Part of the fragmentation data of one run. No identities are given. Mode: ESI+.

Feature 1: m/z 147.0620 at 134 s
60.989[0.05]
77.038[0.10]
104.056[0.07]
106.065[1.00]
107.068[0.10]
108.048[0.03]
116.059[0.03]
129.048[0.02]

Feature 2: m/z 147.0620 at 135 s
79.054[0.12]
106.065[1.00]
107.067[0.07]
107.072[0.02]
118.059[0.03]
131.065[0.03]

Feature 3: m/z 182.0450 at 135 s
56.944[0.09]
67.056[0.07]
83.070[0.05]
91.054[0.06]
95.087[0.08]
97.969[1.00]
97.975[0.37]
99.939[0.05]
100.930[0.20]
100.935[0.10]
118.032[0.09]
119.065[0.06]
120.072[0.05]
120.080[0.06]
120.088[0.05]
122.978[0.07]
139.080[0.07]
151.065[0.06]

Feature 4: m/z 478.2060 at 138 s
97.034[0.10]
112.109[0.06]
115.041[0.20]
121.985[0.05]
123.086[0.07]
179.027[0.08]
199.988[0.07]
214.143[1.00]
215.143[0.10]
215.153[0.09]
237.120[0.05]
249.084[0.05]
313.080[0.07]
319.132[0.06]
377.124[0.10]
416.656[0.05]
425.191[0.05]
478.211[0.12]

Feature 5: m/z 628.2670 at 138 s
84.050[0.10]
97.030[0.22]
100.116[0.10]
115.045[0.10]
172.134[0.09]
211.067[0.08]
214.144[1.00]
214.162[0.17]
215.159[0.10]
232.147[0.23]
232.157[0.28]
364.184[0.08]
364.198[0.25]
364.213[0.09]
496.237[0.11]
610.264[0.81]
610.283[0.76]
611.282[0.63]

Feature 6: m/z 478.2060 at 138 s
115.037[0.07]
121.030[0.04]
132.067[0.10]
132.078[0.05]
168.068[0.05]
196.131[0.05]
212.067[0.04]
214.139[0.34]
214.148[1.00]
249.083[0.04]
262.161[0.08]
285.038[0.04]
315.200[0.06]
335.023[0.05]
346.198[0.05]
398.202[0.04]
416.178[0.03]
435.157[0.05]

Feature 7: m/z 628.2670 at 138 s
97.029[0.08]
132.065[0.05]
214.139[0.19]
214.155[0.23]
227.121[0.06]
232.154[0.56]
346.194[0.14]
363.237[0.07]
388.964[0.05]
421.230[0.05]
496.233[0.19]
514.146[0.07]
546.499[0.09]
610.273[1.00]
611.273[0.47]
611.290[0.17]
623.517[0.10]
628.267[0.27]

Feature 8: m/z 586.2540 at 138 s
244.151[0.41]
244.164[0.39]
244.171[0.15]
245.159[0.07]
262.133[0.03]
262.159[0.06]
262.177[0.19]
356.023[0.04]
378.028[0.04]
403.050[0.05]
406.198[0.04]
511.251[0.07]
512.199[0.04]
523.269[0.04]
568.265[1.00]
569.253[0.15]
569.278[0.14]
586.246[0.06]

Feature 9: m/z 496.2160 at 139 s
115.038[0.05]
132.066[0.03]
214.144[1.00]
215.149[0.08]
232.154[0.28]
346.186[0.05]
364.198[0.06]
478.229[0.81]
479.233[0.16]

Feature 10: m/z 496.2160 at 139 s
97.029[0.02]
115.040[0.04]
196.132[0.02]
214.144[1.00]
215.144[0.04]
215.157[0.03]
232.154[0.29]
233.162[0.05]
346.187[0.10]
364.207[0.03]
478.229[0.85]
479.234[0.15]

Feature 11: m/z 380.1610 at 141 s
95.090[0.10]
120.067[0.12]
143.033[0.10]
148.056[0.11]
154.053[0.08]
166.123[0.07]
167.984[0.08]
190.076[0.08]
220.999[0.13]
226.032[0.10]
227.076[0.10]
230.139[1.00]
231.138[0.11]
248.106[0.19]
251.963[0.07]
344.095[0.10]
353.131[0.15]
375.427[0.13]

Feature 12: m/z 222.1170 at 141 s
91.058[1.00]
92.059[0.06]
93.068[0.07]
95.977[0.09]
96.972[0.07]
98.983[0.06]
117.077[0.11]
130.091[0.09]
132.076[0.07]
137.014[0.06]
140.069[0.10]
149.044[0.06]
161.061[0.07]
161.085[0.11]
164.104[0.06]
177.022[0.08]
201.065[0.13]
204.138[0.08]

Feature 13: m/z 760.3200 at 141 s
214.143[0.10]
232.150[0.06]
232.158[0.18]
254.071[0.08]
295.127[0.05]
346.188[0.11]
347.204[0.05]
393.934[0.05]
430.180[0.08]
498.861[0.22]
543.025[0.06]
545.095[0.05]
628.272[0.05]
683.759[0.05]
714.864[0.09]
742.312[0.83]
743.310[0.41]
760.321[1.00]

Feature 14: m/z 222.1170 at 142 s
84.077[0.05]
91.055[1.00]
92.052[0.07]
105.069[0.08]
109.982[0.05]
116.055[0.06]
119.046[0.06]
120.081[0.07]
121.095[0.05]
122.950[0.05]
126.057[0.05]
134.066[0.05]
135.050[0.05]
137.106[0.05]
176.100[0.09]
177.059[0.11]
207.033[0.05]
222.116[0.06]

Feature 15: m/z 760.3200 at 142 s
212.064[0.04]
214.144[0.09]
215.143[0.04]
232.158[0.15]
346.187[0.05]
364.192[0.06]
421.773[0.04]
551.094[0.05]
562.018[0.03]
615.119[0.05]
689.318[0.05]
692.500[0.04]
724.316[0.03]
742.312[0.53]
743.292[0.07]
743.329[0.18]
752.793[0.04]
760.324[1.00]

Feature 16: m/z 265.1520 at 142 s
69.042[0.17]
69.048[0.07]
79.056[0.11]
81.070[0.10]
93.069[0.13]
114.061[0.09]
122.095[0.16]
132.071[0.09]
134.096[0.08]
146.074[0.20]
167.118[1.00]
168.125[0.17]
206.135[0.09]
212.081[0.19]
230.091[0.10]
236.171[0.08]
248.103[0.75]
248.153[0.09]

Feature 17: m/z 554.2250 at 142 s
156.075[0.10]
196.146[0.08]
214.144[0.71]
231.881[0.06]
232.153[0.35]
233.166[0.07]
333.102[0.06]
346.189[0.18]
346.198[0.09]
361.081[0.07]
361.133[0.09]
369.098[0.13]
398.081[0.19]
444.082[0.08]
463.187[0.07]
536.234[1.00]
536.269[0.06]
538.211[0.06]

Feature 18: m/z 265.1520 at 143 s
69.045[0.22]
79.054[0.07]
88.052[0.06]
106.075[0.09]
119.012[0.05]
126.989[0.08]
132.083[0.11]
134.072[0.05]
136.037[0.06]
136.931[0.07]
142.965[0.06]
146.074[0.05]
167.119[1.00]
168.124[0.10]
169.037[0.07]
178.017[0.06]
212.132[0.06]
248.105[0.08]

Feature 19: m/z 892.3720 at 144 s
214.140[0.05]
214.154[0.16]
335.047[0.08]
478.231[0.06]
517.131[0.05]
616.040[0.04]
700.024[0.04]
731.320[0.04]
781.541[0.06]
793.673[0.05]
815.699[0.04]
816.164[0.05]
853.916[0.04]
874.330[0.07]
874.363[0.15]
875.341[0.05]
875.378[0.08]
892.359[1.00]

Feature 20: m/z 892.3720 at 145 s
232.153[0.02]
232.164[0.03]
239.062[0.04]
243.085[0.03]
402.080[0.02]
460.259[0.02]
472.123[0.02]
633.099[0.02]
651.059[0.03]
685.585[0.04]
686.618[0.04]
753.569[0.03]
758.046[0.02]
874.362[0.20]
875.333[0.02]
875.358[0.03]
888.313[0.02]
892.366[1.00]

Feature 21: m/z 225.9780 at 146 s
65.038[0.06]
77.043[0.07]
78.046[0.07]
79.055[0.67]
81.068[0.66]
81.075[1.00]
82.065[0.14]
82.075[0.16]
84.961[0.06]
96.048[0.08]
98.960[0.18]
105.069[0.07]
114.091[0.09]
121.068[0.08]
124.893[0.07]
148.082[0.07]
149.116[0.08]
168.133[0.07]

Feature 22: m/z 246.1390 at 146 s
55.054[0.08]
81.071[0.18]
83.083[0.08]
85.031[0.16]
99.042[0.21]
99.047[0.29]
99.057[0.18]
117.051[0.09]
124.090[0.17]
128.070[0.15]
146.083[0.15]
160.093[0.17]
168.148[0.14]
182.162[0.13]
212.105[0.08]
228.162[1.00]
229.160[0.18]
229.171[0.08]

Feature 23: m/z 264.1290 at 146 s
69.043[0.06]
103.054[0.11]
105.070[1.00]
105.077[0.19]
130.076[0.04]
133.066[0.49]
136.036[0.05]
136.933[0.06]
149.076[0.05]
163.110[0.04]
165.075[0.06]
167.067[0.05]
167.092[0.06]
167.120[0.46]
182.049[0.07]
183.054[0.04]
184.088[0.08]
202.092[0.05]

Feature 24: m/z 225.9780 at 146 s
70.064[0.15]
70.069[0.06]
77.040[0.16]
79.054[0.63]
81.070[1.00]
81.077[0.17]
84.949[0.06]
97.938[0.07]
98.064[0.16]
121.074[0.09]
124.895[0.09]
125.038[0.10]
148.033[0.11]
148.993[0.06]
152.062[0.16]
172.009[0.10]
180.073[0.09]
208.989[0.22]

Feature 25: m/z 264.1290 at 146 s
69.041[0.09]
69.045[0.36]
83.049[0.07]
103.058[0.11]
105.071[1.00]
106.026[0.05]
106.071[0.09]
129.070[0.07]
130.092[0.12]
133.061[0.18]
133.067[0.59]
162.060[0.09]
167.118[0.46]
179.981[0.05]
182.044[0.11]
182.057[0.06]
186.090[0.06]
202.167[0.07]

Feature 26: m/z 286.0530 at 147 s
84.082[0.09]
129.065[0.06]
142.089[0.06]
169.096[0.06]
182.966[0.05]
195.008[0.06]
200.981[0.06]
216.065[0.06]
222.065[0.21]
222.075[0.16]
224.098[0.09]
240.075[1.00]
240.088[0.42]
240.103[0.19]
240.130[0.06]
240.177[0.05]
241.076[0.10]
270.053[0.05]

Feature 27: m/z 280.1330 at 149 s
77.042[0.10]
91.053[0.14]
107.051[0.07]
112.090[0.10]
120.080[0.14]
133.064[0.08]
133.090[0.07]
146.068[0.16]
157.027[0.10]
160.084[0.12]
174.058[0.11]
201.044[0.64]
202.051[1.00]
220.930[0.08]
222.124[0.07]
249.063[0.08]
256.076[0.10]
263.132[0.09]

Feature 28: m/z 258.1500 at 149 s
79.060[0.05]
83.087[0.04]
93.070[0.04]
96.081[0.04]
100.077[0.13]
100.085[0.04]
100.113[0.04]
105.070[0.06]
114.092[1.00]
131.053[0.12]
153.028[0.04]
153.058[0.05]
170.026[0.05]
171.035[0.05]
177.139[0.07]
240.055[0.04]
240.071[0.06]
240.089[0.04]

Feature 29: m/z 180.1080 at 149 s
93.060[0.07]
94.065[0.07]
98.966[0.15]
104.054[0.07]
119.023[0.08]
120.078[0.21]
121.036[0.08]
121.090[0.70]
133.025[0.11]
134.068[0.24]
135.044[0.12]
135.104[0.09]
137.076[0.07]
145.051[0.07]
146.098[0.98]
147.106[0.51]
153.062[0.07]
162.129[1.00]

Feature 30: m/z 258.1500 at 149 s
83.046[0.06]
96.081[0.23]
96.947[0.07]
100.079[0.07]
101.064[0.09]
101.084[0.09]
107.082[0.07]
111.044[0.15]
111.049[0.06]
114.092[1.00]
115.093[0.08]
128.078[0.07]
152.103[0.08]
178.121[0.07]
184.109[0.06]
194.029[0.10]
198.058[0.05]
213.067[0.07]

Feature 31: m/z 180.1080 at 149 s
65.041[0.08]
93.069[0.10]
98.958[0.10]
117.054[0.12]
121.093[0.12]
122.086[0.08]
127.048[0.19]
133.035[0.07]
133.048[0.06]
145.086[0.09]
146.098[0.82]
147.108[0.06]
148.107[0.10]
149.071[0.06]
150.051[0.08]
162.129[1.00]
162.143[0.17]
163.132[0.10]

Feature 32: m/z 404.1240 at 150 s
119.018[0.25]
119.061[0.27]
156.982[0.23]
157.027[0.25]
169.009[0.42]
195.117[0.24]
250.173[0.23]
252.094[0.40]
257.099[0.30]
261.098[1.00]
287.107[0.29]
297.123[0.34]
312.092[0.23]
329.149[0.30]
363.087[0.25]
383.168[0.36]
386.182[0.38]
404.129[0.26]

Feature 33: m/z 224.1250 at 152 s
69.047[0.07]
81.048[0.09]
82.064[0.11]
91.056[1.00]
91.064[0.16]
96.938[0.08]
97.969[0.15]
101.960[0.07]
109.080[0.13]
124.897[0.17]
132.100[0.07]
136.083[0.09]
143.086[0.10]
144.080[0.08]
149.021[0.10]
178.084[0.09]
178.124[0.09]
179.090[0.09]

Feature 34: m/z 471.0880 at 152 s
87.058[0.11]
128.081[0.17]
145.049[0.26]
165.016[0.13]
165.025[0.14]
229.096[0.18]
246.156[0.21]
267.085[0.11]
292.172[0.27]
303.080[0.10]
320.081[0.09]
329.072[0.14]
329.090[1.00]
329.099[0.37]
382.150[0.13]
409.119[0.10]
414.153[0.16]
436.375[0.23]

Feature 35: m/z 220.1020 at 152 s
79.056[0.09]
93.056[0.17]
103.012[0.14]
103.055[0.12]
115.052[0.27]
120.046[0.20]
121.084[0.11]
127.040[0.10]
132.087[0.09]
138.059[1.00]
138.066[0.19]
142.062[0.14]
145.101[0.13]
157.052[0.10]
174.129[0.21]
192.975[0.08]
202.135[0.09]
203.078[0.09]

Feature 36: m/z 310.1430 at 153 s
99.080[0.05]
139.089[0.09]
147.084[0.10]
159.055[0.05]
164.077[0.07]
165.070[0.06]
166.042[0.11]
166.103[0.05]
184.098[0.05]
187.096[0.16]
211.097[0.06]
214.137[0.09]
219.155[0.07]
223.144[0.11]
274.159[0.06]
277.083[0.08]
280.165[1.00]
281.165[0.07]

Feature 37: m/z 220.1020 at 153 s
94.064[0.17]
96.961[0.09]
115.061[0.10]
120.046[0.10]
120.077[0.12]
121.086[0.14]
123.095[0.17]
132.957[0.10]
138.056[1.00]
139.060[0.17]
146.076[0.25]
146.102[0.09]
160.072[0.11]
160.115[0.13]
161.066[0.17]
179.093[0.10]
202.124[0.19]
220.102[0.11]

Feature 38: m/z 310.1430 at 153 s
121.000[0.09]
127.979[0.10]
134.102[0.15]
151.090[0.10]
154.091[0.12]
165.116[0.11]
169.011[0.10]
171.039[0.15]
174.097[0.10]
191.111[0.10]
206.048[0.11]
210.167[0.14]
228.094[0.15]
268.072[0.15]
268.099[0.12]
280.161[1.00]
280.173[1.00]
293.159[0.11]

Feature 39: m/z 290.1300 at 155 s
83.088[0.09]
96.045[0.61]
111.045[0.70]
112.038[0.12]
128.070[0.62]
128.078[0.32]
129.074[0.05]
140.032[0.10]
144.075[0.05]
147.049[0.05]
172.061[1.00]
173.063[0.05]
174.069[0.05]
190.069[0.38]
254.140[0.41]
255.135[0.05]
272.151[1.00]
273.157[0.16]

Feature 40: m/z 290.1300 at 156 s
83.086[0.07]
96.044[0.29]
96.051[0.13]
111.045[0.65]
112.038[0.08]
128.070[0.44]
129.085[0.04]
140.030[0.04]
140.045[0.06]
144.066[0.08]
147.043[0.04]
172.061[0.87]
190.075[0.25]
254.137[0.25]
254.150[0.09]
255.141[0.05]
272.151[1.00]
273.150[0.12]

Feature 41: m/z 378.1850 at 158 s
72.042[0.07]
85.033[0.13]
86.101[0.19]
93.058[0.06]
97.080[0.07]
107.054[0.07]
128.111[0.13]
143.977[0.07]
163.050[0.09]
175.077[0.08]
179.044[0.14]
210.162[0.13]
214.141[0.17]
228.161[1.00]
274.018[0.14]
280.105[0.07]
349.191[0.23]
361.164[0.08]

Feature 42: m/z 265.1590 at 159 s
69.045[0.18]
107.051[0.07]
133.912[0.06]
151.062[0.06]
156.120[0.09]
160.084[0.08]
167.120[1.00]
168.121[0.13]
175.139[0.09]
182.913[0.06]
183.100[0.06]
183.118[0.06]
204.138[0.07]
204.154[0.08]
219.113[0.06]
230.118[0.09]
248.128[0.14]
248.145[0.12]

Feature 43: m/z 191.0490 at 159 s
66.022[0.08]
91.051[0.11]
91.062[0.07]
104.052[0.08]
118.067[0.16]
121.087[0.09]
128.048[0.69]
128.053[1.00]
129.050[0.08]
132.044[0.24]
132.087[0.13]
133.016[0.09]
134.040[0.08]
146.059[0.32]
147.049[0.12]
147.062[0.07]
149.048[0.13]
173.042[0.13]

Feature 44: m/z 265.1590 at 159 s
69.045[0.17]
111.019[0.04]
119.091[0.08]
137.139[0.04]
149.983[0.05]
151.065[0.06]
155.001[0.05]
167.120[1.00]
168.121[0.10]
168.917[0.04]
176.071[0.07]
183.116[0.21]
184.117[0.06]
204.135[0.08]
221.083[0.06]
230.129[0.05]
247.116[0.06]
248.129[0.13]

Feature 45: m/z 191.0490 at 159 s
74.019[0.11]
91.052[0.10]
91.057[0.14]
105.071[0.12]
115.062[0.11]
120.086[0.32]
124.082[0.13]
128.047[1.00]
128.058[0.34]
129.048[0.22]
131.073[0.10]
132.086[0.10]
133.014[0.10]
146.062[0.36]
146.092[0.12]
150.135[0.08]
159.095[0.18]
164.098[0.10]

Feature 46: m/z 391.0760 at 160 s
91.054[0.91]
129.088[0.59]
142.056[0.89]
145.089[0.67]
154.092[0.63]
215.044[0.63]
218.122[0.70]
236.181[0.59]
281.161[0.61]
293.212[0.72]
304.971[0.63]
310.008[0.78]
313.129[1.00]
315.136[0.65]
327.135[0.59]
335.195[0.61]
356.112[0.72]
374.162[0.70]

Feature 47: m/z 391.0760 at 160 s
77.036[0.95]
81.032[0.90]
123.027[0.80]
183.062[0.73]
226.023[0.63]
237.114[0.71]
243.014[1.00]
247.171[0.80]
249.060[0.66]
262.076[0.71]
264.069[0.68]
308.111[0.71]
330.054[1.00]
330.130[0.71]
338.245[0.80]
347.193[1.00]
374.123[0.71]
374.233[0.66]

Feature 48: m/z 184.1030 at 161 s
55.025[0.07]
55.053[0.08]
79.055[0.08]
80.978[0.07]
83.084[0.43]
83.091[0.09]
84.960[1.00]
97.074[0.07]
100.075[0.10]
101.055[0.07]
102.957[0.07]
116.045[0.09]
124.889[0.11]
124.899[0.34]
125.004[0.08]
136.078[0.08]
142.913[0.08]
158.074[0.10]

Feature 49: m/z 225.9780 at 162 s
69.070[0.11]
77.039[0.13]
79.054[0.78]
80.067[0.03]
81.070[1.00]
82.068[0.03]
82.075[0.07]
82.080[0.03]
96.083[0.49]
97.076[0.03]
98.959[0.05]
113.110[0.10]
113.118[0.06]
114.093[0.49]
154.937[0.06]
208.979[0.03]
208.990[0.10]
209.166[0.04]

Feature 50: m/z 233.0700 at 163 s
53.002[0.07]
78.044[0.09]
84.086[0.06]
96.087[0.08]
97.077[0.06]
99.008[1.00]
106.059[0.06]
113.040[0.07]
125.024[0.08]
134.098[0.09]
135.061[0.06]
136.115[0.06]
138.030[0.05]
152.069[0.37]
173.084[0.05]
192.155[0.07]
215.071[0.07]
215.184[0.14]

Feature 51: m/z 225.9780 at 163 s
67.059[0.03]
69.071[0.07]
77.038[0.03]
77.044[0.08]
79.054[0.47]
79.060[0.11]
81.070[1.00]
82.077[0.03]
96.081[0.51]
110.061[0.03]
113.104[0.06]
113.111[0.11]
113.116[0.03]
114.093[0.51]
154.940[0.03]
208.984[0.05]
209.159[0.03]
209.175[0.04]

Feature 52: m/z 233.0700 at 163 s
82.035[0.11]
97.003[0.09]
99.009[1.00]
105.035[0.08]
107.047[0.10]
111.050[0.11]
127.072[0.11]
132.068[0.19]
134.057[0.10]
134.062[0.11]
134.072[0.10]
152.070[0.30]
152.077[0.11]
162.075[0.09]
190.127[0.11]
204.953[0.09]
215.174[0.19]
216.137[0.13]

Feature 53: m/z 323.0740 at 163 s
128.075[0.17]
134.063[0.11]
137.073[0.13]
145.017[0.22]
145.026[0.09]
148.005[0.11]
159.023[0.12]
168.095[0.16]
189.044[1.00]
197.063[0.09]
227.103[0.16]
233.071[0.38]
277.106[0.13]
288.103[0.25]
288.113[0.31]
305.129[0.15]
306.111[0.26]
306.122[0.13]

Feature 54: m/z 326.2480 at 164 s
70.064[0.11]
100.118[0.12]
111.045[0.16]
120.048[0.14]
140.104[0.10]
166.039[0.19]
209.160[0.24]
209.168[0.15]
213.127[0.19]
223.890[0.14]
227.167[0.23]
227.179[1.00]
228.184[0.17]
231.045[0.13]
237.075[0.25]
240.876[0.10]
308.137[0.11]
309.099[0.12]

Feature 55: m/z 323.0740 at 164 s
110.055[0.11]
118.073[0.10]
124.053[0.09]
127.051[0.08]
128.077[0.08]
145.018[0.31]
147.044[0.16]
156.990[0.08]
172.068[0.10]
186.043[0.09]
186.130[0.09]
189.043[1.00]
212.087[0.17]
233.072[0.48]
277.086[0.09]
277.094[0.25]
288.102[0.23]
306.112[0.34]

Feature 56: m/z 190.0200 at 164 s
81.066[0.05]
88.958[0.06]
90.051[0.06]
92.059[0.05]
101.045[0.06]
104.957[0.08]
109.077[0.24]
116.050[0.38]
117.053[0.20]
133.018[0.06]
134.036[0.05]
144.041[0.54]
144.050[1.00]
145.085[0.06]
147.035[0.06]
157.089[0.09]
163.139[0.08]
174.135[0.06]

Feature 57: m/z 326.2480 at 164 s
96.082[0.15]
100.113[0.16]
158.048[0.09]
161.064[0.08]
164.054[0.20]
170.060[0.11]
173.064[0.08]
198.883[0.09]
201.091[0.18]
209.167[0.15]
213.122[0.21]
226.871[0.09]
227.178[1.00]
237.174[0.18]
244.098[0.11]
251.186[0.08]
290.111[0.14]
291.064[0.16]

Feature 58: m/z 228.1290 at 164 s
55.054[0.07]
82.065[1.00]
83.048[0.41]
83.055[0.08]
83.086[0.24]
85.028[0.10]
86.062[0.15]
97.085[0.08]
100.076[0.19]
110.057[0.39]
110.063[0.71]
111.043[0.56]
111.051[0.27]
112.113[0.10]
114.092[0.13]
115.097[0.12]
128.071[0.60]
146.080[0.20]

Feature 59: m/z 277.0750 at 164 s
105.071[1.00]
107.089[0.05]
109.067[0.04]
110.982[0.04]
118.050[0.05]
132.057[0.05]
133.066[0.54]
133.906[0.06]
143.076[0.08]
144.096[0.05]
144.106[0.22]
150.050[0.05]
151.085[0.07]
170.085[0.04]
190.094[0.05]
194.896[0.04]
196.061[0.18]
201.050[0.05]

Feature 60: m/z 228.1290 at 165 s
55.053[0.08]
55.059[0.11]
67.053[0.05]
80.055[0.07]
82.066[1.00]
83.050[0.36]
83.087[0.31]
86.060[0.13]
96.081[0.06]
97.086[0.07]
100.073[0.08]
110.061[0.59]
111.045[0.61]
112.112[0.11]
115.098[0.09]
128.069[0.34]
128.079[0.11]
146.078[0.08]

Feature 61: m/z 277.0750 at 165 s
101.061[0.12]
103.056[0.08]
104.027[0.08]
105.068[0.72]
105.075[0.48]
125.072[0.07]
127.044[0.07]
133.066[1.00]
134.096[0.09]
144.102[0.12]
150.031[0.20]
186.101[0.13]
195.085[0.14]
196.065[0.19]
201.045[0.10]
242.020[0.11]
260.174[0.09]
262.107[0.08]

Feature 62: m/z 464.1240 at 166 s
177.121[0.49]
201.018[0.22]
201.096[0.31]
214.151[0.27]
226.005[0.71]
226.015[1.00]
229.990[0.20]
265.071[0.45]
279.107[0.37]
279.952[0.25]
281.034[0.30]
300.129[0.34]
393.126[0.21]
405.144[0.46]
407.201[0.27]
420.146[0.24]
420.256[0.20]
426.881[0.24]

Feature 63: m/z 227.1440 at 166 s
69.064[0.02]
69.071[0.06]
70.065[0.02]
77.035[0.02]
77.041[0.05]
79.055[0.13]
83.085[0.04]
96.081[1.00]
97.064[0.04]
97.082[0.05]
112.111[0.02]
112.119[0.04]
113.108[0.13]
114.091[0.98]
115.079[0.02]
115.094[0.02]
209.165[0.02]

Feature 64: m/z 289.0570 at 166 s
55.056[0.14]
96.052[0.13]
111.045[0.46]
124.092[0.20]
126.054[0.09]
127.021[0.15]
128.065[0.16]
155.057[0.10]
172.062[0.23]
183.066[0.20]
208.066[0.10]
231.088[1.00]
232.095[0.13]
245.049[0.11]
249.161[0.85]
254.138[0.23]
254.153[0.27]
272.149[0.45]

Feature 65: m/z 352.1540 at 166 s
100.111[0.20]
133.064[0.19]
137.134[0.19]
148.077[0.12]
190.043[0.16]
207.029[0.12]
253.115[0.13]
256.089[0.13]
263.128[0.12]
265.126[0.16]
271.107[0.21]
280.162[0.37]
281.152[1.00]
288.171[0.20]
289.133[0.39]
293.172[0.32]
312.008[0.13]
352.154[0.13]

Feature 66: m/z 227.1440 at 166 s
69.071[0.08]
69.077[0.03]
77.039[0.04]
79.054[0.15]
79.059[0.03]
93.989[0.02]
96.082[0.89]
97.063[0.03]
97.069[0.05]
97.085[0.03]
112.114[0.06]
112.120[0.04]
113.108[0.16]
114.092[1.00]
115.083[0.03]
115.098[0.02]
209.166[0.03]

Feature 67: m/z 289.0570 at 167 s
96.044[0.30]
98.099[0.29]
111.048[0.13]
119.055[0.18]
128.073[0.59]
155.065[0.39]
172.057[0.16]
201.073[0.18]
218.952[0.26]
231.074[0.14]
231.087[1.00]
232.095[0.22]
249.152[0.54]
249.162[0.66]
254.137[0.17]
259.060[0.16]
272.144[0.16]
272.152[0.43]

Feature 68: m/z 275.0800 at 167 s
120.084[0.03]
121.105[0.02]
128.063[0.03]
129.014[0.03]
135.055[0.02]
158.965[0.02]
165.959[0.02]
169.094[0.03]
171.108[0.03]
192.961[0.03]
194.076[0.06]
194.084[0.03]
211.080[0.03]
217.106[1.00]
218.101[0.02]
218.115[0.07]
222.162[0.03]
239.134[0.03]

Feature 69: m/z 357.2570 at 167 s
100.115[0.57]
114.091[0.65]
167.040[0.16]
196.170[0.25]
197.135[0.14]
209.164[0.18]
213.196[1.00]
214.158[0.35]
227.175[0.43]
244.208[0.18]
322.245[0.24]
322.262[0.23]
340.035[0.40]
340.055[0.47]
340.268[0.45]
340.301[0.24]
341.058[0.22]
341.261[0.34]

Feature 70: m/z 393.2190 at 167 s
165.016[0.74]
176.076[0.47]
216.124[0.83]
217.107[0.56]
219.063[0.49]
227.060[0.42]
236.188[0.62]
245.082[1.00]
252.153[0.53]
261.144[0.44]
280.159[0.45]
293.164[0.55]
300.134[0.83]
304.130[0.44]
332.212[0.49]
339.041[0.44]
349.099[0.65]
357.107[0.47]

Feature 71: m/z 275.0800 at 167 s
121.081[0.03]
184.087[0.03]
194.083[0.11]
195.093[0.08]
211.089[0.03]
217.003[0.02]
217.105[1.00]
218.107[0.08]
240.158[0.02]

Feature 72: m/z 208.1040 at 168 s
80.059[0.05]
83.086[0.03]
84.961[1.00]
91.057[0.09]
105.039[0.09]
108.044[0.05]
108.083[0.05]
123.099[0.03]
126.093[0.02]
129.028[0.04]
132.083[0.10]
133.049[0.02]
133.090[0.14]
149.120[0.02]
162.097[0.03]
162.128[0.29]
166.968[0.03]
179.091[0.04]

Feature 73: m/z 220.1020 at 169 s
84.960[0.06]
92.050[0.10]
94.064[0.07]
95.071[0.08]
108.056[0.07]
110.056[0.09]
110.066[0.08]
115.053[0.07]
120.045[0.17]
122.993[0.09]
134.065[0.06]
137.993[0.06]
138.057[1.00]
139.064[0.07]
160.115[0.12]
195.014[0.06]
201.082[0.07]
205.111[0.13]

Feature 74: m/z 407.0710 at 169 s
97.033[0.20]
108.074[0.17]
120.079[0.23]
121.029[0.17]
142.940[0.31]
168.138[0.21]
189.059[0.19]
195.023[0.17]
201.010[0.18]
240.135[0.42]
262.152[0.19]
277.113[0.17]
280.172[0.24]
281.149[0.29]
287.148[1.00]
326.022[0.21]
362.221[0.23]
392.104[0.22]

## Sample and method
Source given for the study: cover crops
Preparation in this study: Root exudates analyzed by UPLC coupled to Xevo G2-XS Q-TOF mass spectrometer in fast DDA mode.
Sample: material: root exudate
Project: CoverCrop RootExudates LCMS/MS DDA
